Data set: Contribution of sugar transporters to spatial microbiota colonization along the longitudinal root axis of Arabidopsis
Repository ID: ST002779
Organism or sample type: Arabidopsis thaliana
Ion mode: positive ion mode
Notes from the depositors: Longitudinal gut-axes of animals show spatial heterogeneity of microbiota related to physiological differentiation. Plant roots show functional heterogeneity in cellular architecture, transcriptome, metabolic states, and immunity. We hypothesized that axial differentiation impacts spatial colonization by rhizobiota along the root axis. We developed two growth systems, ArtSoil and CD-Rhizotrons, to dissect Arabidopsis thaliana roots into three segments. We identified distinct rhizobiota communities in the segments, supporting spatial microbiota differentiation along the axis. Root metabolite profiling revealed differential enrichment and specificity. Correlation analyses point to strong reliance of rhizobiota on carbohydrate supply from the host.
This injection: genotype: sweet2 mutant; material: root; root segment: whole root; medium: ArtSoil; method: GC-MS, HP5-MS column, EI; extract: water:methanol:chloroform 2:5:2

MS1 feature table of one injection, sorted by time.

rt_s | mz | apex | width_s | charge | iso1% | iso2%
1272 | 84.1 | 3.6e3 | 3 | - | - | -
1272 | 215.1 | 3.6e3 | 2 | 1 | 23 | -
1272 | 497.4 | 3.3e3 | 3 | - | - | -
1272 | 67.0 | 3.3e3 | 4 | - | - | -
1272 | 171.1 | 3.0e3 | 2 | - | - | -
1272 | 266.2 | 2.6e3 | 3 | - | - | -
1272 | 128.0 | 2.0e3 | 3 | - | - | -
1272 | 110.0 | 1.9e3 | 4 | - | - | -
1272 | 124.0 | 1.6e3 | 2 | - | - | -
1272 | 111.1 | 1.1e4 | 3 | - | - | -
1272 | 85.1 | 6.7e3 | 3 | - | - | -
1272 | 98.1 | 6.5e3 | 3 | - | - | -
1272 | 139.1 | 5.3e3 | 2 | - | - | -
1272 | 229.1 | 4.8e3 | 3 | - | - | -
1272 | 169.1 | 4.8e3 | 2 | - | - | -
1272 | 81.0 | 4.5e3 | 3 | - | - | -
1272 | 325.2 | 3.7e3 | 3 | 1 | 27 | -
1272 | 123.1 | 3.4e3 | 3 | - | - | -
1272 | 130.0 | 3.2e3 | 4 | - | - | -
1272 | 243.1 | 2.5e3 | 3 | - | - | -
1272 | 340.2 | 2.2e3 | 2 | - | - | -
1272 | 356.2 | 2.1e3 | 3 | - | - | -
1272 | 68.0 | 1.6e3 | 3 | - | - | -
1272 | 140.1 | 1.5e3 | 3 | - | - | -
1272 | 99.1 | 3.6e3 | 3 | - | - | -
1272 | 230.1 | 1.8e3 | 3 | - | - | -
1272 | 257.0 | 1.8e3 | 3 | - | - | -
1272 | 72.1 | 2.2e3 | 4 | - | - | -
1272 | 121.0 | 1.5e3 | 4 | - | - | -
1273 | 71.1 | 7.7e3 | 3 | - | - | -
1273 | 156.0 | 5.0e3 | 3 | - | - | -
1273 | 125.0 | 2.5e3 | 3 | - | - | -
1273 | 137.1 | 2.3e3 | 3 | - | - | -
1273 | 155.0 | 1.8e3 | 3 | - | - | -
1273 | 498.4 | 1.6e3 | 2 | - | - | -
1273 | 185.1 | 9.9e3 | 2 | 1 | 18 | 11
1273 | 324.2 | 4.4e3 | 1 | - | - | -
1273 | 414.3 | 2.8e3 | 2 | 1 | 43 | 20
1273 | 395.4 | 2.7e3 | 2 | 1 | 42 | -
1281 | 332.1 | 2.4e3 | 2 | - | - | -
1281 | 324.0 | 1.5e3 | 2 | - | - | -
1284 | 119.0 | 5.3e3 | 3 | - | - | -
1284 | 139.0 | 1.5e3 | 2 | - | - | -
1284 | 361.2 | 3.7e3 | 2 | 1 | 37 | -
1284 | 233.1 | 3.4e3 | 1 | - | - | -
1284 | 332.0 | 2.0e3 | 3 | - | - | -
1284 | 218.1 | 7.2e3 | 2 | - | - | -
1284 | 129.0 | 7.1e3 | 3 | - | - | -
1284 | 179.0 | 5.7e3 | 2 | 1 | 18 | -
1284 | 189.0 | 3.5e3 | 2 | - | - | -
1284 | 137.0 | 3.5e3 | 1 | - | - | -
1284 | 169.0 | 2.4e3 | 2 | - | - | -
1284 | 159.0 | 2.4e3 | 2 | - | - | -
1284 | 173.0 | 2.1e3 | 2 | - | - | -
1284 | 156.9 | 2.0e3 | 2 | - | - | -
1284 | 271.0 | 1.9e3 | 2 | - | - | -
1284 | 203.0 | 1.9e3 | 3 | - | - | -
1284 | 305.1 | 1.8e3 | 5 | - | - | -
1284 | 231.0 | 1.7e3 | 2 | - | - | -
1284 | 229.0 | 1.6e3 | 2 | - | - | -
1284 | 190.0 | 1.5e3 | 3 | - | - | -
1284 | 319.1 | 3.6e3 | 2 | 1 | 35 | 21
1284 | 220.0 | 1.7e3 | 2 | - | - | -
1284 | 263.1 | 1.5e3 | 2 | - | - | -
1288 | 283.0 | 5.4e3 | 2 | 1 | 24 | -
1288 | 279.0 | 1.9e3 | 2 | - | - | -
1288 | 295.1 | 8.1e3 | 2 | 1 | 28 | 28
1288 | 341.0 | 8.1e3 | 2 | 1 | 31 | -
1288 | 503.1 | 7.9e3 | 2 | 1 | 43 | 28
1288 | 282.0 | 7.5e3 | 3 | - | - | -
1288 | 343.0 | 2.9e3 | 3 | - | - | -
1288 | 324.9 | 2.0e3 | 2 | - | - | -
1288 | 430.1 | 8.1e3 | 2 | - | - | -
1288 | 431.1 | 4.9e3 | 2 | 1 | 35 | 24
1288 | 369.1 | 4.3e3 | 2 | 1 | 34 | -
1288 | 401.0 | 2.7e3 | 2 | 1 | 41 | -
1288 | 415.0 | 2.9e3 | 2 | 1 | 36 | -
1295 | 66.9 | 2.1e3 | 10 | - | - | -
1296 | 137.0 | 3.6e3 | 2 | - | - | -
1296 | 361.1 | 3.5e3 | 4 | 1 | 33 | 29
1296 | 297.1 | 3.2e3 | 2 | 1 | 24 | -
1296 | 257.1 | 2.3e3 | 2 | - | - | -
1296 | 93.0 | 1.5e3 | 4 | - | - | -
1297 | 103.0 | 7.9e3 | 4 | - | - | -
1297 | 239.0 | 4.8e3 | 2 | 1 | 22 | -
1297 | 357.1 | 4.7e3 | 2 | 1 | 33 | 14
1297 | 189.0 | 3.7e3 | 3 | - | - | -
1297 | 157.0 | 2.3e3 | 4 | - | - | -
1297 | 220.0 | 1.8e3 | 3 | - | - | -
1297 | 243.1 | 2.6e3 | 3 | - | - | -
1297 | 143.0 | 2.5e3 | 3 | - | - | -
1297 | 159.0 | 2.4e3 | 2 | 1 | 19 | -
1297 | 129.0 | 1.2e4 | 2 | - | - | -
1297 | 218.1 | 9.9e3 | 3 | - | - | -
1297 | 116.0 | 2.0e3 | 5 | - | - | -
1297 | 259.0 | 1.9e3 | 2 | - | - | -
1297 | 232.0 | 1.6e3 | 4 | - | - | -
1297 | 305.1 | 5.1e3 | 2 | - | - | -
1297 | 319.1 | 4.5e3 | 2 | - | - | -
1297 | 219.1 | 4.4e3 | 3 | - | - | -
1297 | 197.0 | 3.7e3 | 2 | 1 | 20 | -
1297 | 233.1 | 2.8e3 | 2 | 1 | 27 | -
1297 | 203.0 | 2.1e3 | 3 | - | - | -
1297 | 271.1 | 1.9e3 | 4 | - | - | -
1297 | 291.1 | 1.7e3 | 2 | - | - | -
1298 | 318.1 | 6.6e3 | 2 | - | - | -
1298 | 433.2 | 5.9e3 | 1 | 1 | 42 | 23
1298 | 289.1 | 5.3e3 | 2 | 1 | 28 | -
1298 | 169.0 | 2.8e3 | 4 | - | - | -
1298 | 199.0 | 1.9e3 | 2 | 1 | 22 | -
1298 | 230.1 | 4.0e3 | 2 | - | - | -
1298 | 231.0 | 3.3e3 | 2 | - | - | -
1298 | 343.1 | 3.1e3 | 2 | - | - | -
1298 | 293.1 | 3.0e3 | 2 | - | - | -
1298 | 265.0 | 3.0e3 | 4 | - | - | -
1298 | 306.1 | 2.3e3 | 2 | - | - | -
1298 | 320.1 | 1.9e3 | 2 | - | - | -
1298 | 171.0 | 1.6e3 | 2 | - | - | -
1301 | 156.0 | 1.8e3 | 20 | - | - | -
1312 | 67.0 | 2.3e3 | 14 | - | - | -
1316 | 201.0 | 1.7e3 | 4 | - | - | -
1316 | 145.0 | 1.8e3 | 4 | - | - | -
1317 | 143.0 | 3.7e3 | 2 | - | - | -
1317 | 89.0 | 2.8e3 | 4 | - | - | -
1317 | 116.0 | 2.4e3 | 4 | - | - | -
1317 | 241.1 | 2.4e3 | 2 | - | - | -
1317 | 117.0 | 8.6e3 | 4 | 1 | 15 | -
1317 | 309.1 | 8.1e3 | 2 | 1 | 33 | 19
1317 | 331.1 | 7.6e3 | 2 | 1 | 33 | 27
1317 | 319.1 | 6.9e3 | 2 | 1 | 35 | 18
1317 | 232.1 | 6.6e3 | 2 | - | - | -
1317 | 229.1 | 5.9e3 | 2 | - | - | -
1317 | 189.0 | 5.4e3 | 2 | - | - | -
1317 | 245.1 | 5.3e3 | 2 | 1 | 27 | -
1317 | 157.0 | 4.7e3 | 2 | - | - | -
1317 | 293.1 | 4.4e3 | 2 | - | - | -
1317 | 235.1 | 4.1e3 | 2 | - | - | -
1317 | 305.1 | 4.1e3 | 2 | - | - | -
1317 | 294.1 | 3.9e3 | 2 | - | - | -
1317 | 203.0 | 3.7e3 | 2 | - | - | -
1317 | 236.1 | 3.6e3 | 2 | - | - | -
1317 | 155.0 | 3.2e3 | 2 | - | - | -
1317 | 101.0 | 2.8e3 | 5 | - | - | -
1317 | 252.0 | 2.8e3 | 2 | - | - | -
1317 | 233.0 | 2.8e3 | 2 | - | - | -
1317 | 161.0 | 2.4e3 | 4 | - | - | -
1317 | 237.0 | 2.0e3 | 2 | - | - | -
1317 | 251.0 | 2.0e3 | 2 | - | - | -
1317 | 247.0 | 1.8e3 | 2 | - | - | -
1317 | 162.0 | 1.6e3 | 2 | - | - | -
1317 | 450.2 | 1.4e4 | 1 | 1 | 45 | 25
1317 | 231.0 | 5.4e3 | 2 | - | - | -
1317 | 257.0 | 2.7e3 | 2 | - | - | -
1317 | 141.0 | 1.8e3 | 2 | - | - | -
1317 | 259.1 | 1.7e3 | 2 | - | - | -
1317 | 99.0 | 1.6e3 | 14 | - | - | -
1317 | 125.1 | 1.5e3 | 2 | - | - | -
1319 | 87.0 | 2.0e3 | 36 | - | - | -
1319 | 230.1 | 7.2e3 | 2 | - | - | -
1319 | 306.1 | 2.8e3 | 2 | - | - | -
1319 | 435.2 | 2.0e3 | 2 | 1 | 30 | 16
1319 | 320.1 | 2.0e3 | 2 | - | - | -
1319 | 523.2 | 1.8e3 | 2 | 1 | 41 | -
1320 | 318.1 | 6.6e3 | 2 | - | - | -
1320 | 305.1 | 6.0e3 | 2 | - | - | -
1320 | 433.2 | 5.7e3 | 2 | - | - | -
1320 | 265.0 | 4.8e3 | 3 | 1 | 30 | -
1320 | 293.1 | 3.8e3 | 2 | - | - | -
1320 | 434.2 | 3.0e3 | 2 | - | - | -
1320 | 291.1 | 1.9e3 | 3 | - | - | -
1320 | 345.1 | 1.8e3 | 2 | - | - | -
1320 | 344.1 | 1.6e3 | 3 | - | - | -
1320 | 319.1 | 5.1e3 | 2 | - | - | -
1320 | 190.0 | 1.9e3 | 2 | - | - | -
1320 | 307.1 | 1.8e3 | 2 | - | - | -
1322 | 195.0 | 2.1e3 | 60 | - | - | -
1323 | 111.1 | 1.9e3 | 3 | - | - | -
1325 | 169.1 | 1.5e3 | 4 | - | - | -
1329 | 354.2 | 5.0e3 | 1 | - | - | -
1329 | 341.0 | 8.8e3 | 3 | - | - | -
1329 | 431.1 | 5.0e3 | 2 | 1 | 41 | 15
1329 | 369.1 | 3.7e3 | 2 | - | - | -
1329 | 415.0 | 2.6e3 | 2 | - | - | -
1329 | 339.0 | 1.9e3 | 1 | 1 | 32 | -
1329 | 450.1 | 1.7e3 | 2 | - | - | -
1329 | 279.0 | 1.6e3 | 2 | - | - | -
1329 | 295.1 | 7.7e3 | 2 | 1 | 32 | 28
1329 | 430.1 | 7.7e3 | 2 | - | - | -
1329 | 235.0 | 1.7e3 | 2 | - | - | -
1329 | 268.0 | 1.7e3 | 13 | - | - | -
1329 | 503.1 | 6.1e3 | 2 | 1 | 51 | -
1329 | 401.0 | 2.3e3 | 2 | - | - | -
1329 | 505.1 | 1.9e3 | 2 | - | - | -
1331 | 405.0 | 2.0e3 | 42 | - | - | -
1331 | 271.0 | 1.9e3 | 4 | - | - | -
1331 | 361.2 | 7.2e3 | 2 | 1 | 34 | 21
1331 | 157.0 | 1.7e3 | 6 | - | - | -
1331 | 243.0 | 2.6e3 | 5 | - | - | -
1331 | 236.0 | 1.7e3 | 1 | - | - | -
1331 | 169.0 | 5.7e3 | 2 | - | - | -
1331 | 258.0 | 2.1e3 | 2 | - | - | -
1331 | 315.1 | 4.7e3 | 2 | - | - | -
1331 | 230.0 | 2.6e3 | 2 | - | - | -
1331 | 316.0 | 1.7e3 | 2 | - | - | -
1332 | 216.1 | 1.7e3 | 2 | - | - | -
1335 | 99.0 | 1.6e3 | 32 | - | - | -
1339 | 467.5 | 2.3e3 | 2 | 1 | 38 | 14
1341 | 97.1 | 2.5e3 | 2 | - | - | -
1344 | 315.1 | 2.6e3 | 2 | - | - | -
1345 | 316.1 | 1.7e3 | 2 | - | - | -
1345 | 361.1 | 2.0e3 | 3 | - | - | -
1345 | 450.2 | 1.6e3 | 2 | - | - | -
1345 | 378.1 | 2.1e3 | 2 | - | - | -
1346 | 165.1 | 1.9e3 | 2 | - | - | -
1359 | 361.1 | 1.8e3 | 3 | - | - | -
1360 | 134.0 | 4.3e3 | 3 | - | - | -
1361 | 119.0 | 6.0e3 | 2 | - | - | -
1361 | 179.0 | 2.8e3 | 9 | - | - | -
1361 | 236.0 | 1.8e3 | 5 | - | - | -
1365 | 206.0 | 1.7e3 | 2 | - | - | -
1365 | 264.0 | 2.9e3 | 2 | - | - | -
1365 | 271.0 | 2.1e3 | 3 | - | - | -
1365 | 361.2 | 7.6e3 | 2 | 1 | 36 | 21
1365 | 169.0 | 3.0e3 | 3 | - | - | -
1365 | 243.1 | 2.4e3 | 4 | - | - | -
1366 | 157.0 | 1.6e3 | 7 | - | - | -
1366 | 155.0 | 2.5e3 | 3 | - | - | -
1366 | 156.0 | 2.3e3 | 18 | - | - | -
1372 | 268.0 | 2.1e3 | 39 | - | - | -
1373 | 429.1 | 1.1e4 | 2 | 1 | 42 | 24
1373 | 503.1 | 3.5e3 | 2 | - | - | -
1373 | 295.1 | 4.9e3 | 2 | 1 | 33 | 26
1373 | 324.9 | 2.0e3 | 4 | - | - | -
1373 | 415.0 | 1.8e3 | 3 | - | - | -
1373 | 369.1 | 2.7e3 | 2 | - | - | -
1373 | 504.1 | 2.0e3 | 2 | - | - | -
1373 | 211.0 | 1.9e3 | 12 | - | - | -
1383 | 487.2 | 5.9e3 | 4 | 1 | 40 | -
1383 | 323.1 | 1.7e3 | 2 | 1 | 34 | -
1384 | 299.1 | 3.6e3 | 3 | - | - | -
1388 | 482.4 | 2.0e3 | 2 | 1 | 39 | -
1392 | 297.1 | 9.6e3 | 2 | 1 | 25 | -
1392 | 298.0 | 2.1e3 | 1 | - | - | -
1393 | 231.1 | 1.7e3 | 3 | - | - | -
1393 | 232.0 | 5.5e3 | 2 | 1 | 27 | -
1395 | 361.1 | 1.7e3 | 2 | - | - | -
1399 | 158.0 | 2.1e3 | 3 | - | - | -
1399 | 315.1 | 2.0e3 | 5 | - | - | -
1399 | 122.0 | 1.9e3 | 2 | - | - | -
1399 | 145.1 | 7.3e3 | 2 | - | - | -
1399 | 119.0 | 7.0e3 | 3 | - | - | -
1399 | 255.1 | 6.0e3 | 3 | 1 | 26 | -
1399 | 342.2 | 5.2e3 | 3 | - | - | -
1399 | 109.1 | 5.2e3 | 2 | - | - | -
1399 | 71.1 | 5.1e3 | 3 | - | - | -
1399 | 173.1 | 3.3e3 | 2 | - | - | -
1399 | 215.1 | 2.4e3 | 2 | - | - | -
1399 | 125.1 | 2.3e3 | 4 | - | - | -
1399 | 201.1 | 2.1e3 | 2 | - | - | -
1399 | 229.1 | 2.0e3 | 2 | - | - | -
1399 | 171.0 | 1.9e3 | 2 | - | - | -
1399 | 141.0 | 1.6e3 | 1 | - | - | -
1399 | 245.1 | 1.6e3 | 3 | - | - | -
1399 | 230.1 | 1.5e3 | 4 | - | - | -
1399 | 95.1 | 7.8e3 | 3 | - | - | -
1399 | 367.3 | 7.7e3 | 2 | 1 | 35 | -
1399 | 472.4 | 7.2e3 | 2 | 1 | 44 | 13
1399 | 121.1 | 6.4e3 | 3 | - | - | -
1399 | 107.1 | 5.7e3 | 2 | - | - | -
1399 | 130.0 | 5.4e3 | 3 | - | - | -
1399 | 105.1 | 5.3e3 | 3 | - | - | -
1399 | 161.1 | 5.0e3 | 2 | - | - | -
1399 | 91.0 | 4.9e3 | 3 | - | - | -
1399 | 261.2 | 4.4e3 | 2 | 1 | 23 | -
1399 | 160.1 | 4.4e3 | 2 | - | - | -
1399 | 93.1 | 4.1e3 | 2 | - | - | -
1399 | 213.1 | 3.6e3 | 2 | - | - | -
1399 | 146.1 | 3.5e3 | 1 | - | - | -
1399 | 189.0 | 3.3e3 | 4 | - | - | -
1399 | 175.1 | 3.0e3 | 3 | - | - | -
1399 | 123.1 | 2.9e3 | 3 | - | - | -
1399 | 233.1 | 2.5e3 | 3 | - | - | -
1399 | 162.0 | 1.7e3 | 3 | - | - | -
1399 | 231.1 | 1.6e3 | 4 | - | - | -
1400 | 81.1 | 6.2e3 | 3 | - | - | -
1400 | 159.1 | 6.1e3 | 2 | - | - | -
1400 | 163.0 | 4.8e3 | 3 | - | - | -
1400 | 143.0 | 4.5e3 | 2 | - | - | -
1400 | 120.1 | 3.5e3 | 2 | - | - | -
1400 | 157.0 | 3.2e3 | 2 | - | - | -
1400 | 203.1 | 3.1e3 | 3 | - | - | -
1400 | 137.1 | 2.6e3 | 2 | - | - | -
1400 | 457.4 | 2.6e3 | 2 | 1 | 46 | 14
1400 | 155.0 | 2.5e3 | 4 | - | - | -
1400 | 151.0 | 2.0e3 | 3 | - | - | -
1400 | 247.1 | 1.8e3 | 2 | 1 | 25 | -
1400 | 273.1 | 1.6e3 | 2 | - | - | -
1400 | 289.2 | 1.6e3 | 2 | - | - | -
1400 | 259.1 | 3.4e3 | 2 | - | - | -
1400 | 111.1 | 3.2e3 | 4 | - | - | -
1400 | 169.0 | 2.7e3 | 5 | - | - | -
1400 | 136.0 | 1.8e3 | 3 | - | - | -
1400 | 199.1 | 1.8e3 | 3 | - | - | -
1400 | 187.0 | 1.5e3 | 3 | - | - | -
1400 | 232.1 | 5.4e3 | 2 | - | - | -
1400 | 108.0 | 2.0e3 | 2 | - | - | -
1400 | 362.1 | 1.6e3 | 3 | - | - | -
1400 | 257.1 | 6.3e3 | 2 | - | - | -
1400 | 243.1 | 2.5e3 | 3 | - | - | -
1400 | 271.0 | 1.9e3 | 4 | - | - | -
1400 | 227.1 | 1.6e3 | 2 | - | - | -
1400 | 258.1 | 5.8e3 | 2 | - | - | -
1400 | 361.1 | 3.1e3 | 3 | - | - | -
1405 | 239.1 | 2.5e3 | 4 | - | - | -
1410 | 346.1 | 1.8e3 | 2 | - | - | -
1411 | 93.1 | 6.5e3 | 2 | - | - | -
1411 | 343.1 | 4.9e3 | 3 | - | - | -
1411 | 120.0 | 3.6e3 | 2 | - | - | -
1411 | 239.1 | 3.3e3 | 3 | - | - | -
1411 | 137.0 | 3.2e3 | 2 | - | - | -
1411 | 185.1 | 2.7e3 | 2 | - | - | -
1411 | 106.0 | 2.4e3 | 3 | - | - | -
1411 | 82.0 | 2.3e3 | 3 | - | - | -
1411 | 181.0 | 1.9e3 | 2 | - | - | -
1411 | 183.0 | 1.8e3 | 2 | - | - | -
1411 | 122.1 | 1.7e3 | 2 | - | - | -
1411 | 118.0 | 1.6e3 | 3 | - | - | -
1411 | 284.1 | 1.5e3 | 4 | - | - | -
1411 | 81.1 | 1.2e4 | 2 | - | - | -
1411 | 119.0 | 1.1e4 | 2 | - | - | -
1411 | 145.1 | 9.8e3 | 2 | - | - | -
1411 | 95.1 | 8.4e3 | 2 | - | - | -
1411 | 97.1 | 8.1e3 | 3 | - | - | -
1411 | 105.0 | 7.9e3 | 3 | - | - | -
1411 | 139.1 | 6.4e3 | 2 | 1 | 15 | -
1411 | 157.0 | 5.0e3 | 2 | - | - | -
1411 | 67.0 | 4.9e3 | 3 | - | - | -
1411 | 354.3 | 4.4e3 | 2 | - | - | -
1411 | 199.1 | 3.5e3 | 2 | - | - | -
1411 | 132.0 | 3.4e3 | 3 | - | - | -
1411 | 352.3 | 3.4e3 | 2 | - | - | -
1411 | 189.1 | 3.4e3 | 3 | - | - | -
1411 | 211.1 | 3.3e3 | 3 | - | - | -
1411 | 158.1 | 3.2e3 | 2 | - | - | -
1411 | 175.0 | 3.2e3 | 3 | - | - | -
1411 | 171.1 | 3.1e3 | 2 | - | - | -
1411 | 243.1 | 2.9e3 | 3 | - | - | -
1411 | 227.1 | 2.7e3 | 2 | - | - | -
1411 | 229.1 | 2.5e3 | 2 | - | - | -
1411 | 187.1 | 2.4e3 | 3 | - | - | -
1411 | 108.0 | 1.9e3 | 3 | - | - | -
1411 | 110.0 | 1.9e3 | 3 | - | - | -
1411 | 295.2 | 1.8e3 | 2 | - | - | -
1411 | 240.1 | 1.8e3 | 3 | - | - | -
1411 | 353.2 | 1.7e3 | 2 | - | - | -
1411 | 92.0 | 1.6e3 | 3 | - | - | -
1411 | 159.1 | 1.1e4 | 2 | - | - | -
1411 | 355.3 | 8.7e3 | 2 | 1 | 35 | 17
1411 | 107.1 | 7.4e3 | 2 | - | - | -
1411 | 379.3 | 7.1e3 | 2 | 1 | 32 | -
1411 | 213.1 | 6.6e3 | 2 | - | - | -
1411 | 91.0 | 6.5e3 | 3 | - | - | -
1411 | 351.3 | 6.3e3 | 2 | - | - | -
1411 | 215.1 | 6.1e3 | 2 | 1 | 25 | -
1411 | 109.1 | 6.0e3 | 2 | - | - | -
1411 | 121.1 | 5.8e3 | 3 | - | - | -
1411 | 161.1 | 5.7e3 | 3 | - | - | -
1411 | 143.1 | 5.5e3 | 2 | - | - | -
1411 | 130.0 | 5.3e3 | 3 | - | - | -
1411 | 173.1 | 5.0e3 | 2 | - | - | -
1411 | 123.1 | 3.8e3 | 2 | - | - | -
1411 | 160.1 | 3.4e3 | 2 | - | - | -
1411 | 469.4 | 3.3e3 | 2 | 1 | 34 | -
1411 | 372.3 | 3.2e3 | 2 | - | - | -
1411 | 197.0 | 3.0e3 | 3 | - | - | -
1411 | 344.2 | 2.7e3 | 3 | - | - | -
1411 | 201.1 | 2.5e3 | 3 | - | - | -
1411 | 214.1 | 2.2e3 | 2 | - | - | -
1411 | 345.1 | 2.1e3 | 3 | - | - | -
1411 | 151.1 | 2.0e3 | 5 | - | - | -
1411 | 144.1 | 1.9e3 | 2 | - | - | -
1411 | 212.1 | 1.8e3 | 2 | - | - | -
1411 | 136.0 | 1.7e3 | 4 | - | - | -
1411 | 128.0 | 1.7e3 | 3 | - | - | -
1411 | 254.0 | 4.9e3 | 4 | - | - | -
1411 | 271.2 | 4.0e3 | 2 | - | - | -
1411 | 155.0 | 3.2e3 | 2 | - | - | -
1411 | 228.1 | 3.1e3 | 2 | - | - | -
1411 | 169.0 | 2.7e3 | 3 | - | - | -
1411 | 94.0 | 1.8e3 | 3 | - | - | -
1411 | 309.2 | 1.7e3 | 2 | - | - | -
1411 | 178.0 | 1.6e3 | 7 | - | - | -
1411 | 225.1 | 1.6e3 | 3 | - | - | -
1412 | 241.1 | 2.4e3 | 2 | - | - | -
1420 | 229.1 | 2.5e3 | 2 | - | - | -
1420 | 216.0 | 1.9e3 | 2 | - | - | -
1420 | 206.1 | 1.7e3 | 3 | - | - | -
1420 | 304.0 | 1.6e3 | 3 | - | - | -
1420 | 103.0 | 1.0e4 | 3 | - | - | -
1420 | 271.1 | 7.5e3 | 2 | 1 | 30 | 18
